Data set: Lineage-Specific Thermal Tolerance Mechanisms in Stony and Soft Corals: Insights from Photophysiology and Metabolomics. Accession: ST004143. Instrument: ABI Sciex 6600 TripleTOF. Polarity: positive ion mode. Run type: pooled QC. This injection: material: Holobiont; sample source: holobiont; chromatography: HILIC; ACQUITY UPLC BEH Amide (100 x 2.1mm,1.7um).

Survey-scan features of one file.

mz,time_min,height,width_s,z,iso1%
287.146,2.62,4.6e7,3,1,15
116.107,2.62,4.4e7,6,1,6
282.191,2.63,1.8e9,3,1,13
296.207,2.63,5.3e7,3,1,15
303.120,2.63,3.8e7,3,1,13
364.269,2.63,1.6e7,3,-,-
633.451,2.65,4.7e7,4,1,46
974.583,2.65,4.4e7,4,1,59
359.258,2.65,2.9e7,4,1,26
331.227,2.65,2.5e7,5,1,24
979.539,2.65,2.2e7,5,1,49
748.608,2.65,2.1e7,7,1,49
635.467,2.66,6.4e7,5,1,44
976.598,2.66,5.8e7,5,1,58
393.224,2.66,3.8e7,3,1,21
981.553,2.66,2.8e7,5,1,62
598.504,2.66,2.4e7,5,1,40
333.242,2.67,7.2e7,5,1,23
696.577,2.67,2.0e7,7,-,-
722.592,2.67,1.7e7,6,1,41
401.155,2.68,1.3e8,3,1,19
607.436,2.68,3.5e7,5,1,45
948.567,2.68,3.3e7,5,1,58
720.577,2.68,3.0e7,5,1,48
694.562,2.68,2.0e7,5,1,45
609.451,2.69,5.7e7,4,1,43
950.582,2.69,5.0e7,4,1,53
955.538,2.69,2.6e7,5,1,55
611.466,2.69,2.2e7,5,1,43
335.258,2.69,1.7e7,6,1,23
136.062,2.72,8.3e7,3,1,9
456.405,2.73,1.6e7,3,1,28
136.062,2.75,1.3e8,3,1,6
212.059,2.76,1.5e8,5,1,6
521.330,2.77,3.8e7,4,1,36
343.307,2.80,3.1e7,3,1,20
428.374,2.83,2.2e7,3,1,27
188.139,2.87,2.2e7,3,-,-
137.046,2.89,6.8e8,5,1,5
644.452,2.89,2.3e8,3,1,44
400.342,2.89,3.8e7,3,1,26
546.379,2.90,1.8e7,3,1,34
347.145,2.94,2.6e7,5,1,17
132.102,3.00,4.5e7,3,1,5
562.374,3.02,3.1e9,3,1,35
518.405,3.04,2.1e7,3,1,30
536.358,3.05,2.1e7,4,1,34
333.129,3.08,6.6e7,3,1,14
466.329,3.10,7.0e7,3,1,24
490.374,3.11,2.4e8,3,1,29
665.267,3.11,2.2e7,12,1,36
540.219,3.11,1.6e7,5,1,26
383.145,3.11,1.6e7,7,1,20
568.340,3.12,1.7e7,3,1,35
594.364,3.15,1.6e7,6,1,34
316.248,3.17,1.8e7,3,1,19
510.392,3.21,2.1e8,3,1,29
496.376,3.23,3.8e7,3,1,28
482.361,3.26,3.1e7,3,1,28
396.359,3.27,9.9e7,5,1,25
208.133,3.29,2.4e7,4,1,13
239.187,3.33,2.7e7,3,1,13
182.140,3.34,2.8e7,3,1,9
140.002,3.37,2.4e7,17,-,-
288.217,3.37,1.7e7,3,1,15
374.290,3.45,2.0e7,3,1,23
112.051,3.48,4.3e7,4,1,5
276.108,3.50,1.3e8,5,1,12
168.066,3.50,2.1e7,5,1,9
298.090,3.50,1.9e7,5,1,11
202.107,3.55,2.2e7,4,1,10
160.108,3.61,1.6e7,3,1,6
443.384,3.65,6.1e7,3,1,29
174.113,3.68,4.4e7,7,1,9
124.024,3.69,1.8e7,19,-,-
138.055,3.70,1.5e8,3,1,8
415.353,3.72,4.8e7,3,1,25
231.145,3.75,3.3e8,3,1,9
321.276,3.79,4.4e7,5,1,18
180.150,3.79,1.7e7,5,1,12
124.024,3.80,1.9e7,7,-,-
160.133,3.81,1.2e8,4,1,9
193.089,3.86,8.3e7,4,1,10
131.070,3.86,4.9e7,4,1,7
174.112,3.87,1.6e9,4,1,8
196.094,3.87,2.9e7,4,1,8
347.218,3.87,2.3e7,3,1,17
142.086,3.87,1.9e7,4,1,6
157.108,3.88,1.8e7,3,1,7
382.379,3.89,6.2e7,9,1,23
383.145,3.91,2.0e7,9,1,19
124.024,3.96,2.0e7,9,-,-
168.069,3.99,6.5e7,4,1,5
198.079,4.00,3.5e8,4,1,6
220.061,4.00,2.8e7,4,1,6
417.134,4.00,2.6e7,3,1,13
614.206,4.00,1.9e7,3,-,-
395.152,4.00,1.9e7,3,1,12
217.129,4.01,2.2e8,3,1,8
158.081,4.01,9.6e7,5,1,8
246.170,4.01,2.6e7,4,1,13
170.140,4.07,6.9e8,4,1,8
143.129,4.07,2.3e8,4,1,7
124.024,4.07,2.3e7,5,-,-
84.081,4.09,6.5e7,5,1,6
124.024,4.12,2.4e7,7,-,-
665.267,4.16,2.8e7,7,1,37
679.282,4.16,1.7e7,7,1,37
174.112,4.18,3.8e8,4,1,9
118.123,4.22,3.0e7,5,1,7
140.002,4.26,5.3e7,53,-,-
259.129,4.26,1.6e7,3,1,12
232.154,4.29,3.4e8,3,1,12
142.086,4.30,2.1e7,5,1,8
160.097,4.31,8.9e8,4,1,8
187.155,4.34,1.6e7,3,-,-
158.118,4.39,2.1e9,5,1,9
180.099,4.39,2.7e7,5,1,8
315.228,4.39,2.7e7,3,1,17
124.024,4.40,2.8e7,14,-,-
162.076,4.45,6.5e7,5,1,7
132.102,4.50,8.0e7,4,1,6
144.102,4.51,1.5e9,3,1,8
287.196,4.52,1.6e8,3,1,15
166.084,4.52,7.0e7,4,1,8
309.178,4.52,5.3e7,3,1,14
261.181,4.53,3.4e7,3,1,13
283.163,4.53,1.6e7,3,1,13
118.086,4.54,2.8e8,5,1,6
124.024,4.55,3.1e7,9,1,7
165.051,4.59,8.5e7,74,-,-
142.035,4.59,3.6e7,60,1,3
116.107,4.59,2.6e7,5,1,7
140.002,4.61,6.7e7,28,1,5
181.028,4.61,3.4e7,30,-,-
104.107,4.62,1.1e9,11,1,6
218.139,4.63,3.9e7,4,1,10
121.032,4.64,2.9e7,3,1,5
285.144,4.64,1.7e7,6,1,14
116.107,4.65,1.6e7,6,-,-
138.055,4.74,4.3e7,4,1,7
162.076,4.78,1.6e8,7,1,7
105.110,4.81,2.2e7,6,-,-
341.168,4.85,2.1e8,11,1,16
182.079,4.85,1.0e8,14,1,8
243.170,4.85,2.3e7,3,-,-
263.196,4.87,2.2e7,7,1,14
330.171,4.88,2.6e7,4,2,47
250.626,4.88,2.0e7,4,2,37
478.276,4.88,1.9e7,3,1,24
338.160,4.88,1.9e7,5,2,33
160.097,4.89,7.6e9,11,1,8
319.186,4.89,1.2e9,5,1,16
88.076,4.89,5.6e7,5,1,4
161.094,4.89,2.4e7,7,-,-
174.112,4.92,6.6e7,8,1,8
88.076,4.93,4.3e7,8,-,-
114.091,4.93,2.0e7,9,1,9
161.094,4.95,1.6e7,8,-,-
332.229,4.97,4.3e7,5,1,16
173.140,4.98,1.8e8,5,1,7
229.155,4.98,2.2e7,4,1,11
157.097,4.99,3.6e7,3,1,6
82.065,4.99,2.2e7,3,-,-
198.053,5.00,2.7e7,15,1,9
146.081,5.02,6.4e8,8,1,7
100.076,5.02,7.2e7,9,1,6
172.097,5.02,1.9e7,3,1,9
162.112,5.03,5.6e7,3,1,9
82.065,5.03,2.7e7,9,1,6
241.155,5.04,8.8e7,4,1,13
204.123,5.05,3.9e8,4,1,10
88.076,5.06,2.0e7,8,-,-
243.170,5.07,8.8e8,4,1,13
176.128,5.09,5.0e7,4,1,9
303.155,5.09,3.6e7,3,1,14
160.108,5.11,1.4e8,4,1,16
289.176,5.14,2.3e7,3,-,-
174.124,5.17,5.7e9,4,1,7
175.121,5.17,5.4e7,4,1,5
104.107,5.19,6.4e7,9,-,-
217.155,5.21,5.1e7,3,1,11
174.113,5.23,1.2e8,3,1,8
161.100,5.23,1.0e8,7,-,-
162.076,5.25,7.1e8,7,1,7
143.082,5.26,2.1e7,5,1,7
239.139,5.27,3.3e7,3,1,13
185.092,5.29,1.4e9,3,1,8
248.149,5.29,2.7e7,3,1,13
415.171,5.29,1.7e7,3,-,-
383.145,5.29,1.6e7,3,1,18
162.112,5.30,1.8e9,4,1,8
144.102,5.30,4.8e7,5,1,6
104.107,5.30,3.1e7,4,-,-
82.065,5.34,1.1e8,3,1,6
146.081,5.35,1.7e9,9,1,7
100.076,5.35,3.2e8,10,1,5
277.089,5.35,2.8e8,5,1,10
128.071,5.35,7.2e7,9,1,7
228.171,5.35,6.4e7,5,1,12
335.106,5.35,3.6e7,4,1,20
313.124,5.35,3.5e7,4,1,22
458.198,5.35,3.0e7,4,1,33
293.063,5.35,2.8e7,5,1,12
182.079,5.35,2.7e7,5,1,7
201.160,5.35,2.6e7,5,1,11
156.102,5.35,1.7e7,5,1,10
184.058,5.37,2.5e7,13,-,-
200.103,5.40,5.4e7,5,1,7
258.131,5.40,5.2e7,3,1,11
236.149,5.41,3.6e8,3,1,11
214.130,5.42,2.6e7,5,1,8
275.160,5.49,5.1e7,3,1,12
176.128,5.50,2.4e9,4,1,9
146.118,5.50,4.7e7,3,1,8
228.171,5.51,1.6e8,4,1,13
160.108,5.51,3.3e7,4,1,6
159.076,5.52,2.9e7,11,1,8
187.108,5.57,5.1e7,6,1,8
303.155,5.60,1.4e9,4,1,14
665.267,5.60,2.2e7,3,1,40
156.102,5.61,1.1e8,4,1,9
204.134,5.62,2.5e7,28,-,-
192.123,5.64,2.1e8,4,1,9
218.150,5.64,2.4e7,3,1,9
200.032,5.64,1.8e7,13,1,7
256.106,5.64,1.7e7,3,1,13
203.139,5.66,5.0e7,4,1,9
198.053,5.66,1.6e7,13,1,8
155.082,5.67,5.5e7,3,1,9
176.875,5.68,4.9e7,8,1,1
232.110,5.70,1.6e7,6,1,12
132.077,5.71,1.4e8,3,1,4
198.149,5.71,6.3e7,5,1,11
144.102,5.73,1.1e8,3,1,8
166.086,5.74,1.8e9,4,1,10
158.118,5.75,1.0e8,4,1,8
146.118,5.77,4.0e7,3,1,7
159.076,5.77,2.6e7,3,1,8
176.128,5.79,2.7e8,3,1,9
132.102,5.80,2.4e9,4,1,7
103.039,5.82,5.1e7,3,1,4
162.112,5.83,3.4e9,5,1,8
174.112,5.83,3.3e7,5,1,9
152.071,5.84,2.1e8,3,1,10
188.092,5.84,2.2e7,3,-,-
233.150,5.85,1.7e7,3,-,-
146.092,5.87,2.4e7,3,-,-
245.113,5.89,7.6e9,5,1,11
230.090,5.89,4.9e7,5,1,8
186.100,5.89,4.4e7,5,1,8
144.102,5.89,4.0e7,4,1,7
283.069,5.89,3.3e7,4,1,11
347.145,5.92,1.9e8,3,1,15
289.139,5.95,2.0e8,3,1,14
160.097,5.98,2.7e8,16,1,8
329.058,5.98,2.6e7,9,1,11
180.102,5.99,4.0e8,5,1,11
100.076,5.99,2.1e7,7,1,5
162.076,6.00,1.5e8,11,1,7
146.081,6.00,7.3e7,10,1,7
365.105,6.00,1.7e7,3,1,13
192.123,6.02,6.1e8,16,-,-
100.076,6.04,1.7e7,5,-,-
193.126,6.05,5.4e7,16,-,-
148.043,6.06,2.1e7,3,1,7
202.107,6.09,3.3e9,3,1,10
190.107,6.09,3.8e7,3,1,10
224.089,6.10,2.5e7,3,1,9
236.149,6.11,4.5e8,3,1,11
446.846,6.16,4.4e7,8,1,5
552.811,6.16,3.6e7,8,1,8
764.739,6.16,3.0e7,7,-,-
698.767,6.16,2.3e7,7,1,34
128.954,6.17,4.4e8,8,-,-
356.913,6.17,5.6e7,7,1,5
422.885,6.17,4.4e7,7,1,7
658.775,6.17,4.1e7,7,-,-
462.878,6.17,2.8e7,7,1,7
528.850,6.17,2.6e7,7,1,9
870.703,6.17,2.1e7,7,1,9
610.853,6.17,2.0e7,5,-,-
954.685,6.17,1.7e7,7,1,12
268.998,6.18,2.1e8,5,1,7
104.992,6.18,1.6e8,7,1,3
292.960,6.18,1.2e8,5,1,5
186.995,6.18,1.1e8,5,1,5
316.921,6.18,9.4e7,7,1,5
226.988,6.18,8.0e7,6,1,5
398.924,6.18,6.1e7,5,1,7
332.952,6.18,5.0e7,5,1,6
480.927,6.18,4.3e7,5,1,9
374.963,6.18,4.1e7,4,1,9
504.888,6.18,3.3e7,5,1,8
562.930,6.18,3.3e7,4,1,10
456.966,6.18,3.0e7,4,1,12
586.891,6.18,2.9e7,4,1,10
433.005,6.18,2.8e7,4,1,10
538.969,6.18,2.7e7,4,1,10
520.920,6.18,2.7e7,5,1,13
544.881,6.18,2.5e7,5,1,10
414.955,6.18,2.5e7,4,1,8
496.958,6.18,2.4e7,4,1,11
626.884,6.18,1.9e7,5,1,19
644.934,6.18,1.9e7,4,1,12
668.895,6.18,1.9e7,4,1,14
144.985,6.18,1.7e7,5,-,-
625.789,6.18,1.6e7,5,1,8
351.001,6.18,1.6e7,4,1,10
634.814,6.18,1.6e7,7,1,9
146.118,6.20,1.1e9,6,1,8
250.949,6.20,7.5e7,7,1,4
438.916,6.20,3.9e7,5,1,6
605.793,6.20,2.0e7,5,1,9
87.044,6.20,2.0e7,3,-,-
602.923,6.20,1.7e7,4,1,17
568.842,6.21,1.8e7,7,1,13
274.910,6.22,9.0e7,8,-,-
234.918,6.22,6.7e7,9,-,-
340.882,6.22,5.8e7,8,1,4
380.875,6.22,4.7e7,8,-,-
486.839,6.22,3.4e7,8,-,-
592.803,6.22,2.4e7,8,-,-
166.086,6.23,1.2e8,5,1,10
87.044,6.23,1.7e7,5,-,-
193.053,6.26,3.3e7,3,-,-
252.144,6.27,9.8e8,3,1,11
231.170,6.29,1.2e9,5,1,12
179.074,6.29,6.5e8,4,1,8
117.055,6.29,1.8e8,4,1,6
132.102,6.29,2.7e7,5,1,6
100.076,6.31,9.8e7,5,1,6
172.133,6.32,1.2e8,5,1,10
180.102,6.32,3.5e7,4,1,9
160.133,6.33,1.0e8,4,1,9
234.097,6.33,2.6e7,3,1,9
258.110,6.34,1.7e7,4,1,10
290.160,6.35,1.4e8,3,1,14
193.053,6.36,6.1e7,3,1,8
192.123,6.37,4.3e8,39,1,9
245.113,6.37,1.7e7,23,1,12
216.098,6.40,2.0e7,5,1,9
202.107,6.43,5.5e7,3,1,10
333.129,6.45,3.7e7,3,1,13
204.123,6.46,3.1e8,3,1,10
160.097,6.52,1.5e8,78,1,8
187.108,6.66,2.0e7,9,1,9
162.076,6.78,5.9e7,55,-,-
146.081,6.78,3.6e7,34,1,6
262.888,6.83,2.3e7,5,-,-
257.933,6.84,7.1e7,4,-,-
439.143,7.03,1.6e7,3,1,17
170.068,9.34,2.1e7,9,2,16
126.077,10.32,1.6e7,5,-,-
126.077,10.42,1.7e7,6,-,-
126.077,10.50,1.7e7,7,-,-
126.077,10.59,1.8e7,3,-,-
126.077,10.70,1.6e7,7,-,-
125.082,11.29,1.9e7,67,-,-
125.082,11.44,1.9e7,10,-,-
99.055,11.50,2.0e7,78,-,-
99.055,11.81,2.0e7,20,-,-
